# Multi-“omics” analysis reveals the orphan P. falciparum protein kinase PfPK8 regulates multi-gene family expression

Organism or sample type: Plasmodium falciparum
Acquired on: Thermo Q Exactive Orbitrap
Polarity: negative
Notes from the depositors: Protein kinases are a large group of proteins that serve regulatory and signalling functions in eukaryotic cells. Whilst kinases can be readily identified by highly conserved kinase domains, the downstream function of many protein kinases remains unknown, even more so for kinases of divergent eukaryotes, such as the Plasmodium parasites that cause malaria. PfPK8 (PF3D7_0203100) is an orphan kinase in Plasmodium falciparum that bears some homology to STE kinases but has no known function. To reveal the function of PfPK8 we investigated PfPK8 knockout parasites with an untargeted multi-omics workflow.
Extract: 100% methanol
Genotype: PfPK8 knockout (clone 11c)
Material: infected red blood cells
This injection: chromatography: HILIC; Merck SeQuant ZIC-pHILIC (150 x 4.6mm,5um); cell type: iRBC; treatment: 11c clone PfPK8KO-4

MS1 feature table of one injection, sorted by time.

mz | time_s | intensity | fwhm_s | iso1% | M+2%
112.994 | 170 | 2.2e5 | 33 | - | -
112.979 | 172 | 1.5e5 | 26 | - | -
87.045 | 172 | 8.7e4 | 132 | - | -
255.261 | 172 | 4.7e4 | 7 | - | -
227.225 | 172 | 4.7e4 | 15 | - | -
112.979 | 182 | 1.1e5 | 10 | - | -
96.970 | 185 | 1.6e5 | 25 | - | -
112.977 | 190 | 2.1e5 | 8 | - | -
112.995 | 190 | 1.4e5 | 7 | - | -
112.994 | 196 | 2.6e5 | 7 | - | -
112.979 | 196 | 1.4e5 | 9 | - | -
112.999 | 198 | 5.5e4 | 25 | - | -
112.972 | 203 | 6.7e4 | 15 | - | -
997.747 | 208 | 5.2e4 | 9 | - | -
1038.780 | 210 | 7.1e4 | 8 | - | -
982.719 | 210 | 6.7e4 | 7 | - | -
1036.768 | 210 | 6.2e4 | 9 | - | -
1008.737 | 211 | 9.4e4 | 7 | - | -
1033.746 | 211 | 8.5e4 | 10 | 60 | -
85.947 | 212 | 9.6e4 | 6 | - | -
1014.781 | 212 | 7.3e4 | 11 | - | -
778.559 | 215 | 1.1e5 | 9 | - | -
490.280 | 215 | 1.0e5 | 8 | - | -
88.504 | 216 | 8.7e4 | 7 | - | -
471.288 | 217 | 1.0e5 | 10 | - | -
741.469 | 218 | 3.2e5 | 9 | - | -
717.472 | 218 | 3.2e5 | 10 | - | -
489.276 | 218 | 2.5e5 | 12 | - | -
85.614 | 218 | 2.2e5 | 9 | - | -
112.994 | 218 | 2.0e5 | 9 | - | -
817.502 | 218 | 1.8e5 | 9 | 36 | -
724.493 | 218 | 1.6e5 | 17 | - | -
458.281 | 218 | 1.4e5 | 8 | - | -
85.500 | 218 | 1.3e5 | 10 | - | -
85.276 | 218 | 5.0e4 | 8 | - | -
85.503 | 219 | 4.6e5 | 13 | - | -
819.519 | 219 | 4.0e5 | 13 | 48 | -
85.838 | 219 | 3.3e5 | 13 | - | -
765.470 | 219 | 3.2e5 | 12 | 60 | -
85.947 | 219 | 2.9e5 | 15 | - | -
791.485 | 219 | 2.9e5 | 12 | 50 | -
86.174 | 219 | 2.9e5 | 19 | - | -
88.393 | 219 | 2.1e5 | 10 | - | -
87.617 | 219 | 1.7e5 | 7 | - | -
474.257 | 219 | 1.6e5 | 15 | 81 | -
85.278 | 219 | 1.5e5 | 8 | - | -
112.979 | 219 | 1.5e5 | 8 | - | -
446.282 | 219 | 1.3e5 | 9 | - | -
729.471 | 219 | 1.3e5 | 8 | - | -
86.286 | 219 | 9.8e4 | 17 | - | -
88.617 | 219 | 7.7e4 | 12 | - | -
92.727 | 220 | 5.5e4 | 5 | - | -
731.487 | 221 | 2.8e5 | 11 | - | -
87.394 | 221 | 2.6e5 | 6 | - | -
85.724 | 221 | 2.1e5 | 10 | - | -
742.475 | 221 | 1.9e5 | 12 | - | -
461.299 | 221 | 1.7e5 | 6 | - | -
86.059 | 221 | 1.4e5 | 11 | - | -
449.248 | 221 | 8.0e4 | 12 | - | -
465.304 | 222 | 4.6e5 | 15 | 40 | -
825.555 | 222 | 2.6e5 | 16 | - | -
91.021 | 222 | 2.3e5 | 6 | - | -
92.838 | 222 | 1.6e5 | 13 | - | -
755.486 | 222 | 1.6e5 | 9 | - | -
715.462 | 222 | 1.6e5 | 8 | - | -
475.264 | 222 | 1.1e5 | 12 | - | -
92.950 | 222 | 8.4e4 | 12 | - | -
983.731 | 223 | 3.5e5 | 9 | 53 | -
404.254 | 223 | 3.2e5 | 10 | - | -
781.499 | 223 | 2.3e5 | 12 | - | -
112.977 | 223 | 2.2e5 | 6 | - | -
112.982 | 223 | 1.8e5 | 10 | - | -
669.451 | 223 | 1.8e5 | 5 | - | -
723.495 | 223 | 1.7e5 | 19 | - | -
751.528 | 223 | 1.6e5 | 10 | - | -
724.988 | 223 | 1.5e5 | 8 | 104 | -
418.270 | 224 | 3.9e5 | 13 | 75 | -
1013.777 | 224 | 3.4e5 | 14 | - | -
814.552 | 224 | 2.5e5 | 14 | - | -
87.170 | 224 | 2.4e5 | 8 | - | -
327.179 | 224 | 2.3e5 | 9 | - | -
695.466 | 224 | 2.3e5 | 5 | - | -
888.568 | 224 | 2.2e5 | 10 | - | -
473.282 | 224 | 1.8e5 | 12 | - | -
1039.795 | 224 | 1.7e5 | 9 | - | -
463.265 | 224 | 1.7e5 | 16 | 41 | -
96.065 | 224 | 7.5e4 | 5 | - | -
697.482 | 224 | 3.8e5 | 17 | 59 | -
909.551 | 224 | 3.4e5 | 15 | - | -
378.745 | 224 | 2.7e5 | 7 | - | -
96.970 | 224 | 2.6e5 | 7 | - | -
1010.750 | 224 | 2.4e5 | 13 | - | -
672.469 | 224 | 2.2e5 | 8 | - | -
95.730 | 224 | 1.7e5 | 8 | - | -
402.745 | 224 | 1.7e5 | 11 | - | -
462.759 | 224 | 8.1e4 | 10 | - | -
95.506 | 224 | 7.8e4 | 9 | - | -
385.752 | 224 | 7.1e4 | 6 | - | -
87.504 | 224 | 6.9e4 | 14 | - | -
87.281 | 224 | 5.6e4 | 4 | - | -
807.503 | 225 | 4.6e5 | 14 | - | -
390.745 | 225 | 3.9e5 | 9 | 50 | -
732.486 | 225 | 2.3e5 | 10 | - | -
645.450 | 225 | 2.3e5 | 10 | - | -
461.249 | 225 | 2.1e5 | 7 | 41 | -
1035.761 | 225 | 1.8e5 | 14 | - | -
802.560 | 225 | 1.7e5 | 9 | - | -
881.518 | 225 | 1.6e5 | 12 | - | -
92.728 | 225 | 1.6e5 | 7 | - | -
88.393 | 225 | 8.0e4 | 4 | - | -
337.205 | 225 | 7.6e4 | 7 | - | -
93.063 | 225 | 5.7e4 | 7 | - | -
426.968 | 226 | 4.2e5 | 9 | - | -
855.504 | 226 | 2.4e5 | 11 | - | -
92.839 | 226 | 2.2e5 | 11 | - | -
1007.731 | 226 | 2.1e5 | 6 | - | -
450.258 | 226 | 1.6e5 | 7 | - | -
87.729 | 226 | 1.2e5 | 10 | - | -
89.837 | 226 | 1.2e5 | 13 | - | -
87.394 | 227 | 4.4e5 | 10 | - | -
671.466 | 227 | 4.4e5 | 16 | - | -
90.061 | 227 | 4.2e5 | 15 | - | -
850.554 | 227 | 2.7e5 | 16 | - | -
309.174 | 227 | 2.6e5 | 9 | - | -
780.482 | 227 | 2.6e5 | 13 | - | -
847.533 | 227 | 2.3e5 | 13 | - | -
1037.779 | 227 | 2.1e5 | 13 | - | -
386.761 | 227 | 2.1e5 | 9 | - | -
910.553 | 227 | 2.1e5 | 12 | - | -
87.506 | 227 | 2.1e5 | 12 | - | -
981.716 | 227 | 1.1e5 | 13 | - | -
96.065 | 227 | 9.9e4 | 8 | - | -
183.012 | 227 | 9.9e4 | 7 | - | -
90.170 | 227 | 8.6e4 | 14 | - | -
95.841 | 227 | 6.3e4 | 7 | - | -
87.618 | 228 | 3.4e5 | 17 | - | -
431.032 | 228 | 2.5e5 | 7 | - | -
90.173 | 228 | 1.9e5 | 12 | - | -
89.042 | 228 | 7.3e4 | 13 | - | -
87.170 | 229 | 1.8e5 | 6 | - | -
1008.738 | 229 | 9.1e4 | 10 | - | -
1009.747 | 230 | 4.4e5 | 17 | - | -
91.022 | 230 | 4.3e5 | 9 | - | -
95.954 | 230 | 2.9e5 | 17 | - | -
913.576 | 230 | 2.8e5 | 5 | - | -
112.977 | 230 | 2.4e5 | 7 | - | -
447.085 | 230 | 2.4e5 | 25 | - | -
297.011 | 230 | 1.5e5 | 11 | - | -
87.730 | 230 | 1.3e5 | 9 | - | -
95.842 | 230 | 9.3e4 | 5 | - | -
95.730 | 231 | 2.0e5 | 8 | - | -
327.233 | 231 | 1.6e5 | 10 | - | -
371.090 | 231 | 9.8e4 | 6 | - | -
297.280 | 232 | 3.8e5 | 15 | - | -
316.058 | 232 | 3.8e5 | 35 | - | -
309.280 | 232 | 3.7e5 | 13 | - | -
701.510 | 232 | 3.6e5 | 10 | - | -
167.038 | 232 | 3.6e5 | 36 | - | -
339.327 | 232 | 1.4e5 | 10 | - | -
300.027 | 232 | 1.4e5 | 24 | - | -
339.290 | 232 | 6.8e4 | 7 | - | -
849.548 | 233 | 4.5e5 | 17 | - | -
281.215 | 233 | 4.1e5 | 10 | - | -
295.264 | 233 | 3.7e5 | 15 | - | -
635.489 | 233 | 3.4e5 | 26 | - | -
301.217 | 233 | 3.3e5 | 15 | - | -
248.080 | 233 | 2.8e5 | 12 | - | -
866.572 | 233 | 2.5e5 | 10 | - | -
307.264 | 233 | 2.5e5 | 12 | - | -
763.513 | 233 | 2.1e5 | 8 | - | -
505.052 | 233 | 1.8e5 | 15 | - | -
802.561 | 233 | 9.5e4 | 4 | - | -
95.951 | 233 | 8.8e4 | 20 | - | -
339.254 | 234 | 1.9e5 | 12 | - | -
250.145 | 234 | 1.5e5 | 19 | - | -
242.039 | 234 | 8.0e4 | 23 | - | -
91.022 | 235 | 4.1e5 | 6 | - | -
507.272 | 235 | 2.7e5 | 5 | - | -
251.096 | 235 | 2.0e5 | 7 | - | -
298.247 | 235 | 1.9e5 | 11 | - | -
353.269 | 235 | 9.0e4 | 9 | - | -
327.254 | 236 | 4.3e5 | 13 | - | -
341.233 | 236 | 3.3e5 | 9 | - | -
311.259 | 236 | 2.3e5 | 7 | - | -
185.112 | 236 | 1.5e5 | 7 | - | -
167.044 | 236 | 5.4e4 | 5 | - | -
283.298 | 237 | 4.5e5 | 15 | - | -
281.281 | 237 | 3.3e5 | 7 | - | -
497.289 | 237 | 2.2e5 | 9 | - | -
284.233 | 237 | 1.6e5 | 12 | - | -
301.238 | 237 | 4.6e5 | 13 | - | -
383.316 | 237 | 7.4e4 | 9 | - | -
299.222 | 238 | 4.5e5 | 10 | - | -
327.217 | 238 | 3.2e5 | 7 | - | -
167.020 | 238 | 2.4e5 | 11 | - | -
355.249 | 238 | 2.3e5 | 8 | - | -
357.014 | 238 | 1.9e5 | 8 | - | -
89.043 | 238 | 1.8e5 | 6 | - | -
311.099 | 238 | 1.7e5 | 13 | - | -
237.080 | 238 | 1.6e5 | 19 | - | -
225.008 | 238 | 9.8e4 | 16 | - | -
492.091 | 238 | 8.6e4 | 9 | - | -
179.057 | 238 | 5.6e4 | 9 | - | -
817.543 | 239 | 4.5e5 | 26 | - | -
843.558 | 239 | 4.3e5 | 22 | - | -
638.508 | 239 | 4.1e5 | 25 | - | -
373.044 | 239 | 3.6e5 | 19 | 19 | -
317.055 | 239 | 2.3e5 | 26 | - | -
239.129 | 239 | 2.1e5 | 8 | - | -
283.206 | 239 | 1.9e5 | 9 | - | -
651.522 | 239 | 1.9e5 | 8 | - | -
447.061 | 239 | 1.7e5 | 6 | - | -
894.586 | 239 | 1.6e5 | 9 | - | -
432.033 | 239 | 1.2e5 | 12 | - | -
369.301 | 239 | 1.2e5 | 13 | - | -
383.280 | 239 | 1.1e5 | 18 | - | -
255.267 | 240 | 3.3e5 | 7 | - | -
311.222 | 240 | 2.3e5 | 10 | - | -
841.544 | 240 | 1.8e5 | 17 | - | -
325.238 | 240 | 1.7e5 | 9 | - | -
867.561 | 240 | 1.6e5 | 10 | - | -
491.091 | 240 | 1.5e5 | 10 | - | -
355.212 | 240 | 1.3e5 | 9 | - | -
277.181 | 241 | 3.8e5 | 10 | 14 | -
374.065 | 241 | 2.9e5 | 23 | - | -
791.536 | 241 | 2.2e5 | 16 | - | -
355.285 | 241 | 2.0e5 | 11 | - | -
281.223 | 241 | 1.8e5 | 7 | - | -
295.227 | 241 | 1.4e5 | 11 | - | -
225.186 | 241 | 1.3e5 | 12 | - | -
300.190 | 241 | 9.9e4 | 7 | - | -
171.066 | 241 | 6.1e4 | 17 | - | -
299.259 | 242 | 3.0e5 | 10 | - | -
329.232 | 242 | 5.2e4 | 12 | - | -
213.186 | 243 | 4.0e5 | 9 | - | -
417.071 | 243 | 2.3e5 | 17 | - | -
297.207 | 243 | 2.3e5 | 9 | - | -
177.139 | 243 | 9.8e4 | 5 | - | -
239.165 | 243 | 4.8e4 | 8 | - | -
832.573 | 244 | 2.0e5 | 17 | - | -
341.197 | 244 | 1.3e5 | 5 | - | -
647.618 | 244 | 1.1e5 | 30 | - | -
165.058 | 244 | 1.0e5 | 8 | - | -
239.025 | 244 | 5.9e4 | 10 | - | -
765.525 | 245 | 4.2e5 | 27 | - | -
667.551 | 245 | 4.0e5 | 23 | - | -
661.505 | 245 | 3.8e5 | 29 | 52 | -
283.192 | 245 | 3.5e5 | 10 | - | -
870.585 | 245 | 2.8e5 | 44 | - | -
497.335 | 245 | 2.8e5 | 17 | - | -
170.131 | 245 | 2.2e5 | 6 | - | -
283.237 | 245 | 2.1e5 | 5 | - | -
294.179 | 245 | 1.8e5 | 8 | - | -
684.461 | 245 | 1.4e5 | 10 | - | -
221.154 | 245 | 9.4e4 | 22 | - | -
105.038 | 245 | 5.9e4 | 23 | - | -
215.165 | 245 | 5.7e4 | 7 | - | -
790.533 | 246 | 4.5e5 | 40 | - | -
285.222 | 246 | 2.0e5 | 22 | - | -
343.053 | 246 | 1.9e5 | 16 | - | -
687.522 | 246 | 1.2e5 | 8 | - | -
778.563 | 246 | 1.1e5 | 9 | - | -
830.589 | 246 | 1.1e5 | 5 | - | -
85.029 | 246 | 1.0e5 | 7 | - | -
157.087 | 246 | 1.0e5 | 12 | - | -
325.201 | 246 | 6.7e4 | 6 | - | -
214.145 | 246 | 5.5e4 | 12 | - | -
418.073 | 246 | 5.2e4 | 10 | - | -
91.286 | 246 | 4.8e4 | 23 | - | -
807.558 | 247 | 3.0e5 | 47 | - | -
271.228 | 247 | 2.7e5 | 9 | - | -
750.545 | 247 | 2.5e5 | 43 | 47 | -
728.523 | 247 | 2.3e5 | 14 | - | -
341.269 | 247 | 2.2e5 | 12 | - | -
659.490 | 247 | 1.8e5 | 20 | - | -
611.488 | 247 | 1.3e5 | 10 | - | -
187.097 | 247 | 1.1e5 | 11 | - | -
273.207 | 247 | 1.0e5 | 10 | - | -
688.491 | 248 | 3.8e5 | 57 | 58 | -
840.539 | 248 | 3.5e5 | 21 | - | -
664.524 | 248 | 3.4e5 | 28 | - | -
91.177 | 248 | 3.4e5 | 111 | - | -
269.176 | 248 | 2.6e5 | 11 | - | -
211.134 | 248 | 1.7e5 | 8 | - | -
297.083 | 248 | 1.6e5 | 9 | - | -
668.555 | 248 | 1.6e5 | 11 | - | -
871.590 | 248 | 1.4e5 | 9 | - | -
267.160 | 248 | 1.4e5 | 6 | - | -
703.512 | 248 | 1.3e5 | 11 | - | -
223.052 | 248 | 1.1e5 | 9 | - | -
814.527 | 248 | 1.0e5 | 14 | - | -
636.493 | 248 | 1.0e5 | 9 | - | -
653.536 | 248 | 1.0e5 | 12 | - | -
94.291 | 248 | 7.6e4 | 7 | - | -
833.581 | 248 | 6.6e4 | 12 | - | -
242.139 | 248 | 5.3e4 | 5 | - | -
640.524 | 249 | 2.4e5 | 20 | - | -
768.551 | 249 | 2.4e5 | 36 | - | -
112.994 | 249 | 1.9e5 | 10 | - | -
443.248 | 249 | 1.9e5 | 24 | - | -
91.288 | 249 | 1.8e5 | 49 | - | -
221.049 | 249 | 1.5e5 | 11 | - | -
90.953 | 249 | 1.2e5 | 10 | - | -
710.476 | 249 | 1.2e5 | 12 | - | -
722.513 | 249 | 1.2e5 | 27 | - | -
315.217 | 249 | 1.1e5 | 8 | - | -
315.254 | 249 | 1.1e5 | 8 | - | -
239.085 | 249 | 1.0e5 | 11 | - | -
259.155 | 249 | 5.8e4 | 10 | - | -
94.067 | 249 | 5.7e4 | 13 | - | -
850.612 | 249 | 2.6e5 | 178 | - | -
536.505 | 249 | 1.8e5 | 17 | - | -
254.076 | 249 | 1.5e5 | 16 | - | -
91.174 | 249 | 9.8e4 | 80 | - | -
498.337 | 249 | 9.0e4 | 12 | - | -
225.150 | 249 | 8.0e4 | 18 | - | -
183.139 | 249 | 5.3e4 | 11 | - | -
155.108 | 249 | 5.2e4 | 6 | - | -
702.509 | 250 | 2.6e5 | 45 | - | -
646.614 | 250 | 2.6e5 | 30 | - | -
746.563 | 250 | 1.6e5 | 26 | - | -
872.599 | 250 | 1.3e5 | 25 | - | -
405.313 | 250 | 5.5e4 | 7 | - | -
101.024 | 250 | 5.2e4 | 27 | - | -
163.123 | 251 | 2.3e5 | 9 | - | -
700.497 | 251 | 1.8e5 | 15 | - | -
301.202 | 251 | 1.2e5 | 16 | - | -
727.515 | 251 | 1.2e5 | 10 | - | -
90.953 | 251 | 1.0e5 | 29 | - | -
184.129 | 251 | 8.3e4 | 7 | - | -
311.185 | 251 | 6.2e4 | 11 | - | -
804.582 | 252 | 4.2e5 | 30 | 55 | -
730.539 | 252 | 3.0e5 | 47 | 64 | -
255.255 | 252 | 2.8e5 | 16 | - | -
808.572 | 252 | 2.1e5 | 36 | - | -
802.561 | 252 | 1.6e5 | 15 | - | -
313.165 | 252 | 1.2e5 | 11 | - | -
257.212 | 252 | 1.0e5 | 6 | - | -
281.215 | 252 | 9.3e4 | 12 | - | -
193.100 | 252 | 8.9e4 | 7 | - | -
223.004 | 252 | 7.5e4 | 12 | - | -
444.250 | 252 | 5.4e4 | 6 | - | -
285.065 | 252 | 5.2e4 | 11 | - | -
719.537 | 252 | 5.0e4 | 21 | - | -
88.062 | 252 | 4.7e4 | 13 | - | -
823.586 | 253 | 3.2e5 | 110 | - | -
255.160 | 253 | 2.9e5 | 12 | - | -
197.118 | 253 | 1.6e5 | 6 | - | -
726.510 | 253 | 1.5e5 | 16 | - | -
781.543 | 253 | 1.1e5 | 5 | - | -
287.186 | 253 | 1.1e5 | 8 | - | -
201.149 | 253 | 1.0e5 | 8 | - | -
91.022 | 254 | 3.7e5 | 9 | - | -
522.283 | 254 | 3.1e5 | 16 | 45 | -
399.250 | 254 | 2.5e5 | 33 | - | -
253.144 | 254 | 1.8e5 | 10 | - | -
697.481 | 254 | 9.0e4 | 13 | - | -
228.124 | 254 | 8.9e4 | 13 | - | -
250.144 | 254 | 5.1e4 | 15 | - | -
404.310 | 255 | 4.0e5 | 25 | - | -
255.203 | 255 | 2.9e5 | 11 | - | -
255.270 | 255 | 1.5e5 | 16 | - | -
299.150 | 255 | 1.4e5 | 11 | - | -
87.045 | 255 | 1.3e5 | 29 | - | -
679.506 | 255 | 1.1e5 | 15 | - | -
619.290 | 255 | 1.1e5 | 10 | - | -
283.308 | 255 | 1.0e5 | 8 | - | -
297.010 | 255 | 1.0e5 | 11 | - | -
544.267 | 255 | 9.4e4 | 5 | - | -
490.876 | 255 | 8.1e4 | 4 | - | -
88.286 | 255 | 6.6e4 | 6 | - | -
453.335 | 255 | 5.8e4 | 16 | - | -
243.196 | 256 | 1.3e5 | 9 | - | -
809.576 | 256 | 8.5e4 | 18 | - | -
524.299 | 257 | 4.2e5 | 14 | 29 | -
313.238 | 257 | 4.0e5 | 10 | - | -
600.323 | 257 | 3.3e5 | 13 | - | -
376.279 | 257 | 3.0e5 | 23 | 13 | -
835.597 | 257 | 2.3e5 | 18 | - | -
413.197 | 257 | 2.3e5 | 17 | - | -
177.121 | 257 | 1.0e5 | 5 | - | -
686.477 | 257 | 9.8e4 | 19 | - | -
355.249 | 257 | 8.9e4 | 14 | - | -
257.139 | 258 | 4.5e5 | 14 | - | -
156.116 | 258 | 2.3e5 | 10 | - | -
279.124 | 258 | 1.7e5 | 22 | - | -
112.992 | 258 | 1.4e5 | 18 | - | -
245.139 | 258 | 1.1e5 | 10 | - | -
187.134 | 258 | 1.0e5 | 10 | - | -
259.118 | 258 | 8.7e4 | 6 | - | -
296.296 | 258 | 6.6e4 | 17 | - | -
597.305 | 259 | 4.3e5 | 14 | - | -
233.155 | 259 | 2.9e5 | 45 | - | -
283.290 | 259 | 2.3e5 | 22 | - | -
112.976 | 259 | 2.1e5 | 13 | - | -
690.504 | 260 | 1.3e5 | 16 | - | -
145.051 | 260 | 1.1e5 | 17 | - | -
99.045 | 260 | 1.1e5 | 15 | - | -
520.268 | 260 | 1.1e5 | 7 | - | -
595.288 | 260 | 1.0e5 | 9 | - | -
